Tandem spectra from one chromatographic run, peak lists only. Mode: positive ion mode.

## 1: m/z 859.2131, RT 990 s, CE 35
{287.1140, 100}
{329.2194, 8}
{449.1087, 59}
{517.1620, 5}
{535.0930, 14}
{611.1409, 45}
{696.9739, 46}

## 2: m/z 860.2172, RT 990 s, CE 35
{287.1075, 100}
{288.1831, 60}
{329.1852, 9}
{449.0088, 47}
{450.1390, 54}
{535.1412, 11}
{611.1536, 34}
{612.1360, 45}
{697.1299, 25}
{698.0499, 70}

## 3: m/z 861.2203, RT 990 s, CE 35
{287.1259, 100}
{288.1570, 68}
{289.1682, 32}
{449.1631, 34}
{450.2664, 45}
{451.1060, 38}
{611.0768, 29}
{613.0710, 50}
{697.9506, 26}
{699.0118, 61}

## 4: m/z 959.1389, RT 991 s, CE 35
{321.0251, 44}
{466.2990, 48}
{553.1212, 43}
{699.6375, 46}
{710.2219, 34}
{797.1281, 100}
{810.3430, 34}
{812.2710, 34}
{852.1758, 51}
{859.8867, 36}

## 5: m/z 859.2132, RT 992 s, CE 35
{287.1780, 100}
{329.1471, 6}
{431.1943, 4}
{449.0897, 52}
{517.0341, 4}
{535.1125, 12}
{610.9846, 45}
{697.0468, 47}

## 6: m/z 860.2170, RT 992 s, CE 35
{287.0605, 100}
{288.1740, 37}
{329.1822, 7}
{449.0545, 49}
{450.1460, 29}
{535.0170, 14}
{611.0958, 37}
{612.1263, 21}
{696.9514, 39}
{698.0378, 26}

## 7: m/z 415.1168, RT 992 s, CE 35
{122.0432, 11}
{235.1374, 23}
{247.0875, 4}
{253.0181, 100}
{284.0820, 65}
{294.1495, 19}

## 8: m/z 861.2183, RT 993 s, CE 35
{287.1605, 100}
{288.1165, 64}
{289.0833, 21}
{449.0325, 41}
{450.1050, 48}
{451.2242, 29}
{611.0202, 28}
{612.0387, 31}
{613.1448, 35}
{699.0284, 49}

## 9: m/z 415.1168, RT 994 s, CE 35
{122.0152, 12}
{235.1727, 27}
{247.1544, 6}
{253.0289, 100}
{284.1433, 63}
{294.0359, 19}

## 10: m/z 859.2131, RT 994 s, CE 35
{287.0329, 100}
{329.1060, 9}
{449.1552, 50}
{517.2215, 6}
{535.0234, 13}
{611.0703, 46}
{696.9971, 45}

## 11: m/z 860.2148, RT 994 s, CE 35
{287.1270, 100}
{288.1947, 40}
{449.0254, 46}
{450.1777, 40}
{535.0677, 11}
{536.0101, 10}
{611.1002, 29}
{612.1682, 47}
{696.9266, 36}
{697.9616, 39}

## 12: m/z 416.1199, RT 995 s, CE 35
{122.0105, 14}
{235.0045, 18}
{236.0568, 41}
{248.1956, 9}
{253.0054, 54}
{254.0187, 100}
{284.0234, 66}
{285.1691, 62}
{295.0933, 25}
{398.1828, 12}

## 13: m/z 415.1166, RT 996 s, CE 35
{121.9778, 11}
{235.0735, 28}
{247.0432, 5}
{253.0264, 100}
{284.1110, 68}
{294.1095, 21}

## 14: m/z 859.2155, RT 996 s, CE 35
{287.1226, 100}
{329.1184, 11}
{449.0433, 59}
{491.0338, 4}
{517.0971, 4}
{535.0283, 15}
{611.0323, 58}
{696.9681, 52}

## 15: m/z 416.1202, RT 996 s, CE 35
{235.0135, 24}
{236.0882, 37}
{244.0064, 15}
{253.0152, 56}
{253.9929, 100}
{284.0626, 56}
{285.1007, 63}
{295.0444, 25}
{398.1021, 16}
{406.7963, 19}

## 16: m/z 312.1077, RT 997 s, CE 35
{114.1513, 8}
{204.0009, 13}
{246.0445, 43}
{247.1502, 9}
{248.0884, 25}
{269.9407, 26}
{284.0069, 100}
{293.9035, 10}
{295.9941, 9}
{296.8698, 8}

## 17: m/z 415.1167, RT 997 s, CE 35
{122.0719, 10}
{235.1237, 28}
{247.1638, 5}
{253.0342, 100}
{284.1139, 70}
{294.1211, 21}
{397.0813, 4}

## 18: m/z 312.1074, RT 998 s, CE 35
{204.0554, 13}
{205.9303, 8}
{246.0100, 42}
{247.0585, 11}
{248.0719, 24}
{269.9279, 30}
{283.9604, 100}
{294.1847, 10}
{296.0182, 10}
{297.1220, 7}

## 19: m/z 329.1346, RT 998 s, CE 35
{250.8061, 28}
{252.9657, 100}
{279.0557, 24}
{282.9060, 23}
{285.0792, 39}
{287.9681, 58}
{310.8985, 75}
{311.8466, 43}
{313.0429, 21}
{314.1801, 19}

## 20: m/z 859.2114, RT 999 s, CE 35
{287.1223, 100}
{329.1159, 6}
{449.0972, 66}
{517.1978, 7}
{535.0756, 18}
{611.0811, 67}
{696.9748, 55}

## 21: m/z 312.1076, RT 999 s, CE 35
{149.9442, 12}
{204.0382, 17}
{205.9451, 11}
{246.0711, 48}
{247.0565, 10}
{248.0767, 24}
{269.9052, 26}
{284.0925, 100}
{294.0015, 12}
{295.9421, 12}

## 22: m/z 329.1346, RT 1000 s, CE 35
{175.1275, 13}
{250.9698, 21}
{252.9882, 63}
{284.9529, 13}
{288.0192, 22}
{301.0723, 11}
{311.3548, 100}
{312.0889, 89}
{313.2249, 12}
{320.3402, 10}

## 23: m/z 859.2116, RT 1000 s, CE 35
{287.0865, 100}
{329.1082, 6}
{431.1489, 11}
{449.1906, 44}
{535.0448, 13}
{610.9914, 80}
{679.0447, 5}
{697.0208, 43}

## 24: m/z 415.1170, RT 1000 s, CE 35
{235.1675, 35}
{247.1155, 14}
{253.0288, 100}
{284.1513, 90}
{294.1329, 24}
{300.0983, 10}
{326.8178, 13}
{396.2089, 10}
{397.0958, 16}
{406.8649, 12}

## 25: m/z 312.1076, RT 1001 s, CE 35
{114.1246, 8}
{132.0894, 6}
{150.0195, 10}
{204.0699, 13}
{246.0191, 36}
{248.0866, 22}
{269.9503, 25}
{284.0466, 100}
{293.8594, 16}
{296.0718, 11}

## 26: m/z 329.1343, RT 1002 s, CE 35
{150.1115, 7}
{251.0085, 5}
{253.0219, 7}
{283.2151, 6}
{310.8369, 8}
{311.7094, 100}

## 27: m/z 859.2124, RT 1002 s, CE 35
{287.0960, 71}
{329.1751, 4}
{449.1827, 44}
{517.2632, 5}
{534.9020, 7}
{611.1165, 100}
{697.0266, 35}
{841.4858, 4}

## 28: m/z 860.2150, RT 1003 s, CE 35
{287.1332, 70}
{288.2341, 72}
{448.9757, 27}
{449.9506, 41}
{535.0385, 21}
{611.5367, 43}
{612.2485, 100}
{697.0234, 49}
{697.9073, 44}
{834.8649, 25}

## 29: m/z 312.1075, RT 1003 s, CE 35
{114.0903, 8}
{132.0138, 8}
{203.9421, 13}
{206.0786, 8}
{246.0630, 41}
{248.1302, 31}
{270.0027, 26}
{283.9984, 100}
{294.0110, 15}
{296.1655, 15}

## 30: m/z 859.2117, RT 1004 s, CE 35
{287.1069, 98}
{329.0592, 5}
{448.9951, 86}
{517.3301, 5}
{535.3275, 6}
{610.9568, 100}
{611.6631, 5}
{678.9559, 11}
{696.9801, 40}
{784.9396, 8}

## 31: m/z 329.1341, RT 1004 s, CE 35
{250.8858, 47}
{252.9742, 100}
{283.1902, 28}
{284.7191, 30}
{285.9853, 26}
{287.9631, 46}
{289.0027, 16}
{310.0949, 18}
{311.1648, 74}
{311.9262, 34}

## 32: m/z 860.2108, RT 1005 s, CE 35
{287.1832, 88}
{288.0499, 28}
{354.2339, 24}
{366.2340, 30}
{448.9177, 39}
{450.1119, 33}
{535.8286, 24}
{611.2939, 49}
{612.1505, 43}
{698.0784, 100}

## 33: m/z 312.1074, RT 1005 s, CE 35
{150.0659, 8}
{204.0135, 12}
{211.1075, 6}
{246.0307, 47}
{247.0922, 9}
{248.0376, 24}
{269.9598, 23}
{283.9853, 100}
{294.0070, 12}
{296.0189, 9}

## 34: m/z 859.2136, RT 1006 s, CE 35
{287.1484, 100}
{449.1359, 45}
{472.9801, 4}
{517.0308, 9}
{535.0603, 13}
{610.9627, 53}
{696.8909, 42}
{841.0359, 6}

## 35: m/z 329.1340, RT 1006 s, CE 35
{122.1367, 45}
{251.0501, 51}
{252.9387, 100}
{268.9072, 20}
{283.2246, 25}
{286.9438, 24}
{287.9357, 56}
{311.0112, 87}
{312.0363, 71}
{313.2196, 24}

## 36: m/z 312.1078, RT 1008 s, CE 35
{132.0788, 8}
{149.9308, 12}
{203.9728, 16}
{245.9706, 36}
{247.1663, 8}
{248.0997, 24}
{270.0688, 20}
{284.0186, 100}
{293.9548, 13}
{296.0068, 11}

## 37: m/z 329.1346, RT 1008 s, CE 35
{250.9794, 36}
{252.9405, 100}
{268.9796, 21}
{283.0467, 35}
{285.0475, 28}
{287.7767, 74}
{311.0077, 59}
{311.8928, 22}
{319.7767, 46}
{320.7438, 35}

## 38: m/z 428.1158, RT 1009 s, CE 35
{219.1169, 38}
{249.1126, 5}
{298.9693, 100}
{348.0730, 9}
{353.0907, 8}

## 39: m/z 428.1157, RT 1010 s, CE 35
{219.0930, 36}
{248.9620, 5}
{299.0131, 100}
{348.1036, 7}
{353.1283, 7}

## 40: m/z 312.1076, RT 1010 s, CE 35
{150.0598, 8}
{203.9505, 19}
{210.2634, 7}
{246.0046, 44}
{247.2148, 11}
{248.1775, 20}
{269.8831, 31}
{284.0287, 100}
{294.2364, 8}
{295.9884, 14}

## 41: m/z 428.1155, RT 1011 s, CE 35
{219.1137, 35}
{249.0524, 4}
{298.9853, 100}
{348.0858, 8}
{353.1551, 7}

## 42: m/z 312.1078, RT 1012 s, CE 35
{203.9847, 15}
{245.9931, 42}
{247.1201, 7}
{248.0284, 20}
{249.0928, 5}
{270.0180, 19}
{284.0318, 100}
{294.2004, 9}
{296.0974, 10}
{297.0063, 5}

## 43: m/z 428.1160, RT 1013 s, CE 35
{219.1154, 38}
{299.0467, 100}
{348.1331, 9}
{353.1172, 8}

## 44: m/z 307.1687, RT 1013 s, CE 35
{215.1524, 32}
{243.1384, 100}
{262.2270, 7}
{265.8666, 12}

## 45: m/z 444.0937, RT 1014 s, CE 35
{219.1999, 20}
{251.0801, 7}
{314.9537, 20}
{348.0939, 76}
{380.0338, 100}

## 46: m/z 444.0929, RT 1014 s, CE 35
{219.1503, 19}
{251.1246, 6}
{315.0230, 20}
{348.2130, 77}
{380.0892, 100}

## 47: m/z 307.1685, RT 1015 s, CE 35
{215.1436, 35}
{243.1501, 100}
{262.1055, 8}
{265.8771, 13}

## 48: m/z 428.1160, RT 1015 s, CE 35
{219.1055, 39}
{299.0317, 100}
{339.1288, 6}
{348.1566, 8}
{353.1686, 7}

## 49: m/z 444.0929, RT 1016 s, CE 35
{219.1910, 18}
{251.1286, 6}
{314.9109, 20}
{348.1563, 74}
{380.0834, 100}

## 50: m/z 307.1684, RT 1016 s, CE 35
{215.1692, 48}
{243.1896, 100}
{262.1222, 10}
{265.9583, 7}

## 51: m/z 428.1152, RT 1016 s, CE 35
{219.1120, 35}
{298.9975, 100}
{339.0539, 5}
{348.0627, 8}
{353.1597, 6}

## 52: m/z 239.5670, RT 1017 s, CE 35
{151.0377, 19}
{194.1190, 41}
{198.8800, 38}
{202.0838, 19}
{203.8288, 29}
{208.2582, 20}
{211.2130, 28}
{221.0988, 100}
{222.0628, 32}
{223.0710, 56}

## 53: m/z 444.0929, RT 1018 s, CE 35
{219.2191, 19}
{251.0151, 7}
{314.9269, 19}
{348.1669, 78}
{380.1131, 100}

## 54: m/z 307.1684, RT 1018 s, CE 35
{215.1779, 57}
{243.1480, 100}
{262.0788, 10}
{265.9017, 10}

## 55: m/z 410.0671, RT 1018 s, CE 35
{230.8921, 12}
{248.0095, 100}
{392.0685, 11}

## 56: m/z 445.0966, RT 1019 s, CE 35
{219.1612, 15}
{220.1685, 10}
{251.0303, 4}
{252.0427, 5}
{314.8620, 13}
{315.9733, 16}
{348.1732, 38}
{349.1376, 57}
{380.0649, 35}
{381.1989, 100}

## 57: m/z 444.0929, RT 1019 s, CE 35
{219.0476, 18}
{251.0952, 6}
{314.9489, 19}
{348.1234, 68}
{380.0882, 100}

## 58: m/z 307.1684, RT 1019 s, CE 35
{215.1838, 60}
{243.1314, 100}
{262.1933, 10}
{265.8564, 10}

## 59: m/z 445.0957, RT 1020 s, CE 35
{219.1356, 16}
{220.1358, 15}
{251.0696, 7}
{314.9753, 15}
{315.9512, 18}
{348.0557, 25}
{349.0857, 88}
{380.0182, 28}
{381.0599, 100}
{426.9945, 7}

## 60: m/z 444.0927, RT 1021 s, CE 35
{219.1185, 19}
{251.1279, 8}
{314.9489, 17}
{348.0679, 69}
{380.1294, 100}

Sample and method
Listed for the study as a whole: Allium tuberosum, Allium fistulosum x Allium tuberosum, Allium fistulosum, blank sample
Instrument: LTQ-FT (Thermo Fisher Scientific)
Run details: organism: Allium fistulosum x Allium tuberosum; tissue: leaf; cultivar: Nakamidori
Study: Comaparaive metabolite analysis of three Allium species
Repository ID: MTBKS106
